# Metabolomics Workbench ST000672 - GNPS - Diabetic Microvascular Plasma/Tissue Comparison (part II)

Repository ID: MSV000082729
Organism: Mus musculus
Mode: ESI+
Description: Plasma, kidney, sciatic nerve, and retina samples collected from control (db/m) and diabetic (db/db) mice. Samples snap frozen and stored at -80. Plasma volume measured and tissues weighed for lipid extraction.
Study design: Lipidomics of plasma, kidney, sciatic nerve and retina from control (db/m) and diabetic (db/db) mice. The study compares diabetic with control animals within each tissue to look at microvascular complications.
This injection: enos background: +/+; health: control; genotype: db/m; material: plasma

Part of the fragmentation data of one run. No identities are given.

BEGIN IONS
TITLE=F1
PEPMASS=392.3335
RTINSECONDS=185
121.028 37
149.023 999
150.027 494
167.034 119
168.038 67
176.162 45
204.196 196
205.201 92
232.187 52
233.191 94
234.203 649
250.199 180
279.161 59
280.166 53
346.328 62
351.309 237
390.314 49
392.333 160
END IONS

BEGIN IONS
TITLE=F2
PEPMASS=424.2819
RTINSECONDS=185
237.149 127
239.151 67
266.157 21
323.227 999
341.246 26
342.203 47
364.247 46
383.238 56
407.356 46
422.277 65
424.282 466
END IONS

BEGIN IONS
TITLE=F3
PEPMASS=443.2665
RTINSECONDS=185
309.211 259
309.237 21
323.227 999
324.231 26
341.239 56
383.248 198
383.283 124
END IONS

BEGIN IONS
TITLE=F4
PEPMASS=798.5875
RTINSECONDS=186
206.153 45
221.165 47
221.179 58
222.187 35
250.170 93
250.191 80
266.178 38
362.300 45
391.280 249
391.296 60
408.311 446
413.252 24
413.274 96
721.473 84
738.450 43
780.530 22
781.563 33
798.582 999
END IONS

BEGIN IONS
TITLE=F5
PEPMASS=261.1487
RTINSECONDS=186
98.976 999
99.978 237
124.117 28
139.999 147
141.002 281
141.040 89
158.996 189
159.041 94
160.004 32
160.038 95
201.026 71
201.075 106
END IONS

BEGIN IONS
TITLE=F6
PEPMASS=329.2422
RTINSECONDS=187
98.985 111
174.995 59
176.991 29
251.002 27
253.001 56
269.178 8
294.192 25
311.304 11
312.306 6
329.244 999
END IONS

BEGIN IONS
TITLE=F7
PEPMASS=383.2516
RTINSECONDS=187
323.226 999
341.232 31
383.253 284
END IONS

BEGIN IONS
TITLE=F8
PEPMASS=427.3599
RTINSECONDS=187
59.063 34
82.948 54
83.090 36
100.112 30
157.035 62
175.044 174
267.148 33
307.251 999
323.229 27
325.264 90
325.279 54
345.195 74
367.265 191
367.302 315
368.290 57
371.214 75
371.247 38
386.237 186
END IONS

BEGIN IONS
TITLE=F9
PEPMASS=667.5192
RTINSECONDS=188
309.211 220
323.224 225
327.218 9
341.245 5
383.250 39
607.498 155
625.493 7
649.489 5
665.386 11
667.517 999
END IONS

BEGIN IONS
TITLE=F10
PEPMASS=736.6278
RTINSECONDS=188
176.159 61
184.073 279
204.192 193
205.198 118
206.205 66
206.214 66
233.195 56
234.205 999
250.197 284
278.239 61
346.328 120
367.282 159
392.335 454
553.384 162
676.513 155
677.359 46
678.467 911
736.625 836
END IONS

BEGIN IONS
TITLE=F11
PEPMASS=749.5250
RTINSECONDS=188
213.009 21
367.285 77
405.233 94
405.297 41
405.326 20
437.254 37
465.249 189
615.461 156
629.478 569
647.491 28
689.497 999
707.475 22
707.500 27
749.524 880
END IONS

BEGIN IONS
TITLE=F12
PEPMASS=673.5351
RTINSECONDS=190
315.223 33
329.243 999
367.282 170
389.261 66
613.502 156
673.534 545
END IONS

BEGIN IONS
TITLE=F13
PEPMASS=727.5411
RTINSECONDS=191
309.211 160
323.226 81
383.247 58
443.268 175
607.496 104
667.519 999
727.542 74
END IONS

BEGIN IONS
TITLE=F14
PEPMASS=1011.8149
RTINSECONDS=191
309.211 67
635.491 32
653.503 32
667.518 999
727.539 127
1011.811 983
END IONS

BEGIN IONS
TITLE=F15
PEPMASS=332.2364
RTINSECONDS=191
144.031 53
149.061 242
150.029 36
240.267 23
271.947 24
315.127 52
315.149 104
315.248 78
332.236 999
END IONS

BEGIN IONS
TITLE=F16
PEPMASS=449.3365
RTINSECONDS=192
59.063 514
104.995 86
307.251 56
315.234 99
323.215 14
363.232 30
367.281 468
367.299 82
389.261 457
389.287 87
405.276 32
449.331 999
END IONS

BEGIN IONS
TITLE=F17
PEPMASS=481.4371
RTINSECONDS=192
59.067 110
227.069 129
259.136 999
309.216 527
323.229 462
338.214 53
339.216 447
369.158 110
394.210 170
421.163 469
421.191 176
421.220 703
423.430 235
425.224 265
440.297 120
440.327 240
443.274 180
END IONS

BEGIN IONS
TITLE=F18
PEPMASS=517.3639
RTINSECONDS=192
59.064 137
132.140 441
337.247 65
383.235 104
396.240 141
457.213 266
457.307 266
517.366 999
END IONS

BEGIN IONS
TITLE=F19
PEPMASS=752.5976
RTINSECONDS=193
81.020 20
220.166 50
221.175 374
222.183 34
249.171 36
250.179 298
266.173 134
294.167 35
362.304 142
367.285 57
391.285 65
408.310 999
468.232 22
692.503 23
752.600 234
END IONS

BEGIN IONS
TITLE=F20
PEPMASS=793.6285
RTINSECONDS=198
206.152 27
220.167 65
221.175 461
222.183 38
249.169 39
250.178 386
266.173 155
294.169 40
362.304 176
391.285 30
408.309 999
793.626 677
END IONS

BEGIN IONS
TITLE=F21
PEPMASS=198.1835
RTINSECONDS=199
55.058 215
57.072 70
72.079 59
78.983 248
83.081 42
96.996 69
98.973 203
100.074 70
105.072 95
107.085 48
111.087 37
114.029 280
156.073 116
156.087 116
163.150 326
170.058 121
181.155 281
198.185 999
END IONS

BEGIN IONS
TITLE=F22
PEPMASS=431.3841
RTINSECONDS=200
88.117 29
163.155 25
173.125 45
175.148 37
181.167 24
192.155 20
193.160 67
198.189 43
199.191 20
209.173 16
227.158 49
228.199 138
229.227 27
244.188 95
244.256 53
349.244 34
386.344 57
431.388 999
END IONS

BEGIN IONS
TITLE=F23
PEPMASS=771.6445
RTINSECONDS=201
131.085 33
163.144 107
175.150 57
184.072 65
193.162 110
198.192 34
211.170 63
227.164 166
228.199 210
244.191 360
381.347 70
381.382 70
386.322 47
413.241 44
413.272 410
711.390 58
754.477 40
771.653 999
END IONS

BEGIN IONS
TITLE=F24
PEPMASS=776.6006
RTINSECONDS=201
113.137 42
133.084 34
149.025 446
167.040 119
184.072 29
228.192 80
244.190 58
261.171 28
279.162 113
391.244 97
391.286 999
569.267 56
591.341 24
716.467 31
END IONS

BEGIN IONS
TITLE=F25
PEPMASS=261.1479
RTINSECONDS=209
54.989 66
98.976 999
99.981 578
140.000 281
141.004 176
141.013 106
141.044 106
159.032 375
160.002 526
160.034 406
201.058 503
201.068 84
201.090 169
END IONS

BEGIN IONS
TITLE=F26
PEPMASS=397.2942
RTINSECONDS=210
88.076 15
88.113 345
155.033 260
173.040 241
232.926 96
256.957 127
285.166 330
337.240 145
338.182 87
397.291 999
END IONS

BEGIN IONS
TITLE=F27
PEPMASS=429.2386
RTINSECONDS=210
88.116 22
369.276 157
429.242 999
END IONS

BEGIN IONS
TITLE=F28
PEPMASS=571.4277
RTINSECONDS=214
89.061 32
133.086 48
177.111 44
221.141 22
301.142 22
341.339 20
413.265 362
428.260 21
436.780 33
465.235 16
467.249 29
509.211 31
511.091 28
511.241 28
527.255 21
562.917 209
563.418 28
571.429 999
END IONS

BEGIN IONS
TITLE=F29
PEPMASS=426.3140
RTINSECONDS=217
60.083 22
100.112 50
195.133 20
217.968 28
243.103 67
243.115 22
255.160 46
299.172 119
314.188 236
355.229 129
370.252 999
409.383 29
426.310 375
END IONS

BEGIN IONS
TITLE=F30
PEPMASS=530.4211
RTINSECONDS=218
59.059 14
88.077 12
88.112 449
102.128 18
113.063 14
140.112 28
193.121 18
350.235 17
369.244 43
413.266 36
425.309 18
447.269 9
470.290 38
495.386 10
495.411 30
513.403 30
530.419 999
END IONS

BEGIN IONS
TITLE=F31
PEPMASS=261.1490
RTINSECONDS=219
98.977 999
99.977 247
99.985 46
140.006 201
141.001 183
141.042 55
157.010 39
158.997 505
159.035 175
160.004 117
160.037 312
200.060 392
201.032 87
201.060 459
261.149 249
END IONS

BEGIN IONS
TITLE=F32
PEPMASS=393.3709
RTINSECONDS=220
57.075 31
71.088 39
113.134 43
121.032 39
122.032 34
149.024 994
150.027 999
151.029 575
167.032 109
168.038 142
169.039 109
263.160 28
280.157 51
281.166 172
333.327 27
335.347 43
375.352 32
376.253 68
END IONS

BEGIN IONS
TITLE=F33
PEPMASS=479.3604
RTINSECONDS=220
88.077 24
88.114 999
89.116 284
END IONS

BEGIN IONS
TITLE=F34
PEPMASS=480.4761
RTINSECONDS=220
88.113 999
89.116 350
90.093 26
90.121 63
351.201 35
463.397 112
463.415 141
END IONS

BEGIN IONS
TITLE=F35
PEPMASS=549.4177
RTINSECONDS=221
88.111 23
160.992 44
204.980 85
273.121 73
317.108 536
335.114 63
377.130 90
489.253 999
507.258 26
540.886 78
END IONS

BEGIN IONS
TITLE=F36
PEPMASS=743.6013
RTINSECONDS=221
88.110 102
353.232 67
391.248 40
391.297 84
413.253 49
413.274 114
414.279 31
415.264 42
478.336 101
478.357 402
479.356 11
479.377 11
621.794 13
681.724 27
743.604 999
END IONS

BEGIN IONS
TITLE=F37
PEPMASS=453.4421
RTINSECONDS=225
59.062 209
100.113 11
153.092 7
197.116 24
279.276 9
351.217 42
351.236 11
352.263 64
365.208 144
393.183 45
393.255 45
393.383 101
397.260 56
435.282 86
435.302 82
436.339 24
436.392 275
453.446 999
END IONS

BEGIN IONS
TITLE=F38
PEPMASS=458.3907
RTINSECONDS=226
59.063 63
88.114 143
139.111 58
156.032 50
174.047 52
267.238 65
285.180 50
286.168 117
329.170 72
367.237 95
385.246 58
397.298 59
398.297 999
441.301 62
441.324 125
441.364 62
441.399 83
458.391 531
END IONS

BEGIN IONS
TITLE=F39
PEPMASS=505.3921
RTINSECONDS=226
115.090 216
129.128 40
149.026 174
312.999 31
375.336 287
393.104 141
445.244 338
445.275 37
447.221 150
496.886 277
505.400 999
END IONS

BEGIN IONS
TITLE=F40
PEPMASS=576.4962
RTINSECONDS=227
69.071 23
81.071 37
88.114 124
102.130 69
177.109 36
186.158 93
223.179 41
279.232 378
413.256 46
413.286 28
523.448 63
541.452 255
559.375 216
559.393 108
559.409 97
559.468 999
576.495 838
END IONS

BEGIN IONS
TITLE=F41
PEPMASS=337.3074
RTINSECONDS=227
81.072 82
83.090 49
123.111 60
124.123 43
125.136 35
127.086 35
129.112 44
134.102 36
142.129 37
150.134 66
194.090 65
194.168 43
212.144 45
217.031 34
253.166 37
279.089 39
302.305 101
320.304 999
END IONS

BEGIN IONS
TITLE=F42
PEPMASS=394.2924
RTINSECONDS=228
59.064 999
149.022 566
150.027 898
151.029 674
152.034 207
169.039 216
169.045 63
195.122 147
198.125 45
229.926 110
229.942 73
236.155 99
271.981 160
282.174 380
311.138 57
377.255 125
377.321 63
377.344 219
END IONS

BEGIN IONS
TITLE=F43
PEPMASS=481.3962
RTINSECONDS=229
59.062 52
88.113 550
89.115 323
102.126 14
137.102 16
301.002 94
373.979 78
380.241 149
413.270 55
419.279 28
445.391 86
464.424 214
464.440 87
481.396 999
END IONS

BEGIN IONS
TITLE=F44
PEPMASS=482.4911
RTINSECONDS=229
88.112 999
100.114 105
102.127 45
169.120 90
177.116 103
273.248 55
283.176 334
283.199 46
312.160 44
341.300 76
345.271 46
363.259 79
389.349 114
414.273 51
447.405 53
465.383 310
465.432 464
482.492 673
END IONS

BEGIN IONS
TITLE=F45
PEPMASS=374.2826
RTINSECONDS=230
88.111 999
102.134 340
356.008 211
357.269 635
357.303 635
END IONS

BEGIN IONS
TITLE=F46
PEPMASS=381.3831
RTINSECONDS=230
59.063 185
84.085 414
88.122 170
99.101 180
102.127 122
137.123 212
238.152 558
260.947 487
260.960 97
294.221 620
298.173 312
321.001 216
339.206 999
363.321 115
END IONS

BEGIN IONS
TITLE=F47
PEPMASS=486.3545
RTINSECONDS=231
88.115 378
100.112 126
102.129 51
113.062 54
135.084 59
163.153 32
217.953 74
365.282 144
366.276 618
409.364 76
426.052 52
426.304 61
451.412 134
451.456 160
468.266 109
468.373 109
469.295 82
486.348 999
END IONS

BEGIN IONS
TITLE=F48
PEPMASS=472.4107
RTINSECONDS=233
59.062 220
59.068 114
88.112 32
203.061 72
315.176 90
363.323 32
371.247 49
413.264 245
413.290 86
414.255 134
414.273 386
414.296 34
423.289 52
437.363 71
455.373 162
455.412 72
472.411 999
END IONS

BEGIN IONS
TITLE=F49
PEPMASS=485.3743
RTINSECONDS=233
59.059 21
59.064 79
88.111 128
172.974 134
215.025 80
365.272 999
425.048 56
425.276 84
425.303 197
425.329 28
468.470 29
485.373 911
END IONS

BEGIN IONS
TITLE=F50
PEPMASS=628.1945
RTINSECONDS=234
73.050 33
207.034 94
223.063 259
250.969 35
266.999 241
281.051 203
297.083 90
324.989 24
341.018 200
355.070 751
371.104 999
429.080 111
429.104 89
445.112 277
507.837 26
593.159 50
611.161 29
628.200 610
END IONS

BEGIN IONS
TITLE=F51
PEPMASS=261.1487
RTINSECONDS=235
82.999 38
88.113 59
96.957 82
98.979 999
99.978 324
140.002 366
141.004 210
141.041 173
158.992 178
159.017 105
159.038 170
159.994 263
160.034 51
160.044 92
177.085 83
201.063 177
220.092 93
244.133 32
END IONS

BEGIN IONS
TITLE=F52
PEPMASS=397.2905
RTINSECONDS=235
59.063 10
83.093 15
88.112 56
99.075 17
155.031 108
173.042 163
216.951 55
276.941 69
285.168 284
296.180 14
314.181 22
338.968 54
339.262 26
379.314 68
379.364 65
379.391 16
380.228 24
397.294 999
END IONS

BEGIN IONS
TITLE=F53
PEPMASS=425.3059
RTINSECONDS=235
88.114 73
102.131 105
172.979 103
240.160 121
244.922 102
260.956 84
304.958 182
304.981 137
341.238 193
364.975 75
365.224 100
365.270 938
369.252 100
383.263 102
397.318 104
408.232 105
408.333 211
425.303 999
END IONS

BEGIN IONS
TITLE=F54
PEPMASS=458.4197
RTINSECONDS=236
88.112 121
121.064 39
155.030 68
163.154 34
239.199 54
281.251 44
285.160 45
286.173 124
315.175 47
339.328 65
397.275 53
398.300 999
423.324 72
423.377 181
441.268 37
441.334 148
441.372 56
458.426 512
END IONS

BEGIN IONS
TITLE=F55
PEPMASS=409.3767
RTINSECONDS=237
71.088 29
121.031 23
149.023 999
150.027 463
167.034 115
168.038 46
279.161 67
280.163 91
392.290 616
409.381 234
END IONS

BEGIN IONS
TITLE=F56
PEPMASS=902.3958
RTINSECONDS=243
649.212 50
689.244 60
729.274 21
767.290 135
807.322 112
882.541 20
885.367 999
886.367 73
887.323 39
902.393 120
END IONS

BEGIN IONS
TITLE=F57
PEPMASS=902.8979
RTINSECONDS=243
649.213 27
689.244 31
690.247 21
767.291 74
768.294 72
807.322 55
808.324 58
885.368 728
886.370 999
887.373 49
902.898 24
END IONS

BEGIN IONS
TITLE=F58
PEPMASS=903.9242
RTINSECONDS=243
650.212 20
690.246 26
768.296 59
769.298 50
808.325 50
809.329 41
885.369 96
886.371 628
887.375 999
888.379 73
END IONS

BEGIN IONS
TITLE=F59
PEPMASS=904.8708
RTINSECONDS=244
651.222 22
691.246 29
767.290 30
768.295 34
769.294 85
770.294 34
807.321 27
809.330 67
810.331 35
885.368 528
886.371 189
887.375 999
888.378 948
889.382 32
902.387 24
904.865 151
END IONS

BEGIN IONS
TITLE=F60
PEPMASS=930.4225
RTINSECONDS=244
649.216 20
689.245 24
767.287 103
807.322 67
885.368 860
930.427 999
END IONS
